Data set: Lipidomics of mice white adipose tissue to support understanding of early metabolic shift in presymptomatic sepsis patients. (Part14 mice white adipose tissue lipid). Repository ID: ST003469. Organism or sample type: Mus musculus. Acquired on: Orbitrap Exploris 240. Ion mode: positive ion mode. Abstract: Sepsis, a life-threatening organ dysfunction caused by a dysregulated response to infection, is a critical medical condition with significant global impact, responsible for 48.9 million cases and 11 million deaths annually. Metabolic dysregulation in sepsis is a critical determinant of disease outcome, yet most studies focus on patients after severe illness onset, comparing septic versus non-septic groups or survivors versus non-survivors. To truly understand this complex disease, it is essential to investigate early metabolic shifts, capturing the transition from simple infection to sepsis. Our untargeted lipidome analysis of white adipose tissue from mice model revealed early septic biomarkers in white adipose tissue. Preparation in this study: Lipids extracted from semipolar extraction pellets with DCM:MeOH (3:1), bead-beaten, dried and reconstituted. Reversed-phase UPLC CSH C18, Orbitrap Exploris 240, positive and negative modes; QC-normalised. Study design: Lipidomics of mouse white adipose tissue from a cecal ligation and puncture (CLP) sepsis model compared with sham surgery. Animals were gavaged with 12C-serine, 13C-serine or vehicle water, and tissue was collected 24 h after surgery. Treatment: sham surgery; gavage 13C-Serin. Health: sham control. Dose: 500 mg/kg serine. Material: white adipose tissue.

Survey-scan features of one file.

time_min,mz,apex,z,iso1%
15.42,1443.006,1.2e6,1,86
15.42,725.606,1.1e6,1,51
15.42,789.638,8.2e5,1,53
15.42,1128.316,7.1e5,1,89
15.42,822.698,6.7e5,-,-
15.43,720.650,2.0e6,1,51
15.43,784.682,1.8e6,1,59
15.44,694.635,1.5e6,1,50
15.44,670.635,8.6e5,1,51
15.44,675.591,7.1e5,1,40
15.45,722.666,4.8e6,1,53
15.45,1469.022,3.1e6,1,87
15.46,1485.450,3.7e6,1,114
15.46,822.711,2.6e6,1,71
15.46,1484.449,2.4e6,-,-
15.46,696.650,1.2e6,1,45
15.46,816.707,8.0e5,1,52
15.47,748.681,1.9e6,1,53
15.47,680.691,7.2e5,1,43
15.49,701.605,9.6e5,1,44
15.49,777.638,8.9e5,1,50
15.49,1004.805,8.0e5,1,61
15.49,1495.037,7.9e5,1,75
15.50,753.637,1.1e6,-,-
15.51,727.622,2.5e6,1,46
15.51,778.728,2.3e6,1,56
15.52,836.714,1.4e6,1,59
15.52,743.595,8.2e5,1,51
15.52,841.668,7.2e5,1,59
15.54,838.727,1.8e6,1,61
15.54,854.721,8.3e5,1,62
15.54,752.713,7.6e5,1,48
15.55,815.653,3.8e6,1,59
15.55,831.627,2.2e6,1,56
15.55,852.745,1.5e6,1,64
15.55,866.760,1.5e6,1,66
15.55,1006.819,7.2e5,1,70
15.58,778.691,3.1e6,1,52
15.58,915.765,1.8e6,2,135
15.58,834.754,1.4e6,1,67
15.58,915.265,8.8e5,-,-
15.58,820.739,7.9e5,1,56
15.59,783.649,1.4e6,1,43
15.60,804.707,2.6e6,1,56
15.60,809.663,1.3e6,-,-
15.60,860.770,1.3e6,1,57
15.60,846.755,6.7e5,1,57
15.61,734.666,6.4e6,1,50
15.61,739.621,4.1e6,1,51
15.61,765.637,2.4e6,1,51
15.61,816.745,1.5e6,1,55
15.61,755.596,1.3e6,1,53
15.61,1419.006,1.2e6,1,76
15.61,802.729,1.1e6,1,63
15.61,367.336,1.0e6,1,29
15.61,1232.034,7.7e5,1,86
15.61,781.613,7.7e5,1,53
15.62,760.682,4.2e6,1,55
15.63,1445.022,2.1e6,1,90
15.64,830.721,1.7e6,1,55
15.64,886.785,7.7e5,1,64
15.65,856.737,2.3e6,1,61
15.65,912.802,1.0e6,1,68
15.65,861.695,8.8e5,1,50
15.66,1471.038,3.2e6,1,88
15.66,812.712,2.6e6,1,57
15.66,817.669,1.3e6,1,60
15.66,868.778,1.1e6,1,67
15.66,840.743,8.1e5,1,61
15.66,854.761,7.9e5,1,56
15.68,880.719,3.8e6,1,62
15.68,814.727,1.5e6,1,47
15.68,936.780,1.5e6,1,75
15.68,777.637,1.2e6,1,46
15.68,828.744,1.2e6,1,64
15.68,885.673,1.0e6,1,57
15.68,798.698,8.5e5,1,55
15.68,922.765,8.0e5,1,62
15.68,908.749,7.7e5,1,66
15.68,1150.914,6.7e5,1,81
15.69,786.697,4.0e6,1,59
15.69,791.653,1.9e6,1,50
15.69,842.761,1.0e6,1,58
15.69,807.627,9.2e5,1,54
15.71,778.729,3.8e6,1,49
15.71,764.712,3.0e6,1,54
15.71,757.611,2.6e6,1,51
15.71,481.462,6.8e5,1,44
15.72,952.274,1.2e6,2,166
15.74,762.697,3.8e6,1,55
15.74,804.745,1.2e6,1,59
15.74,783.626,1.0e6,1,58
15.74,758.679,7.1e5,1,57
15.75,767.653,2.5e6,1,57
15.75,818.761,2.5e6,1,56
15.81,753.637,7.8e5,1,54
15.83,750.697,1.3e6,1,52
15.83,806.760,9.9e5,1,46
15.83,755.653,9.1e5,1,45
15.84,1421.022,1.1e6,1,77
15.84,1032.836,7.5e5,1,67
15.85,870.752,1.3e6,1,63
15.85,989.284,1.2e6,2,175
15.87,1447.038,1.8e6,1,94
15.88,896.770,3.7e6,1,64
15.88,901.726,1.5e6,1,65
15.88,952.833,1.2e6,1,91
15.88,938.818,8.8e5,1,61
15.88,917.700,8.4e5,1,67
15.88,800.712,6.9e5,1,57
15.89,1473.053,1.5e6,1,83
15.90,742.675,2.7e6,1,51
15.90,728.659,1.7e6,1,38
15.90,683.601,1.5e6,1,42
15.91,705.583,5.0e6,1,48
15.91,721.553,1.0e6,1,45
15.92,838.732,1.1e6,1,66
15.92,843.684,8.4e5,1,50
15.92,724.682,7.0e5,1,48
15.93,806.722,2.0e6,1,52
15.93,862.786,1.2e6,1,63
15.93,811.680,1.1e6,1,54
15.94,832.737,1.5e6,1,58
15.94,888.802,8.6e5,1,60
15.94,837.695,7.1e5,1,31
15.98,788.713,2.7e6,1,59
15.98,793.668,2.1e6,1,55
15.98,762.697,1.6e6,1,56
15.98,767.653,1.3e6,1,56
15.98,809.642,1.0e6,1,54
15.98,844.777,9.1e5,1,53
15.98,830.761,6.9e5,1,60
15.99,1026.794,1.8e6,2,142
15.99,1026.294,7.8e5,-,-
16.07,764.713,2.0e6,1,49
16.07,820.776,1.8e6,1,55
16.07,769.669,1.7e6,1,52
16.08,806.760,7.3e5,1,56
16.09,790.728,7.3e5,1,57
16.11,846.753,8.7e5,1,63
16.14,872.770,3.0e6,1,63
16.14,877.726,1.5e6,1,60
16.14,928.833,1.4e6,1,62
16.14,893.700,9.5e5,1,60
16.16,898.786,4.3e6,1,62
16.16,903.742,2.0e6,1,64
16.16,954.849,1.8e6,1,71
16.16,919.716,1.3e6,1,65
16.16,940.834,9.4e5,1,67
16.36,828.792,3.9e6,-,-
16.36,202.078,1.7e6,1,8
16.36,884.855,1.7e6,-,-
16.36,856.819,1.4e6,-,-
16.36,833.747,1.1e6,-,-
16.36,870.832,1.1e6,-,-
16.36,855.814,1.1e6,-,-
16.37,796.739,1.2e6,1,61
16.41,879.741,1.3e6,1,56
16.41,848.768,8.5e5,1,59
16.42,900.802,2.6e6,1,63
16.42,874.786,2.5e6,1,62
16.42,930.848,1.4e6,1,61
16.42,905.757,1.3e6,1,56
16.42,956.864,1.3e6,1,71
16.42,921.731,8.2e5,1,61
16.42,895.716,7.6e5,1,59
16.68,824.770,1.7e6,1,57
16.68,880.833,1.1e6,1,60
16.68,876.801,1.0e6,1,68
16.68,850.786,9.4e5,1,60
16.68,829.726,9.2e5,1,52
16.69,902.817,1.0e6,1,63
16.85,1338.277,4.9e6,1,97
16.85,675.678,4.6e6,1,52
16.85,1332.316,1.6e6,-,-
16.85,680.633,1.1e6,1,48
16.85,1026.995,7.6e5,1,76
16.85,1316.295,7.4e5,1,85
16.86,1354.251,8.7e5,1,89
16.95,852.802,9.6e5,1,63
17.21,880.833,7.7e5,1,64
19.73,228.105,7.8e5,-,-
20.98,760.585,2.3e6,-,-
20.98,732.614,8.6e5,1,51
20.98,788.676,6.8e5,-,-
20.99,388.394,3.8e6,1,30
20.99,360.363,2.0e6,1,25
21.00,488.301,1.3e6,-,-
21.00,295.957,7.7e5,1,7
21.02,226.951,1.3e6,1,4
21.04,288.922,8.6e5,1,5
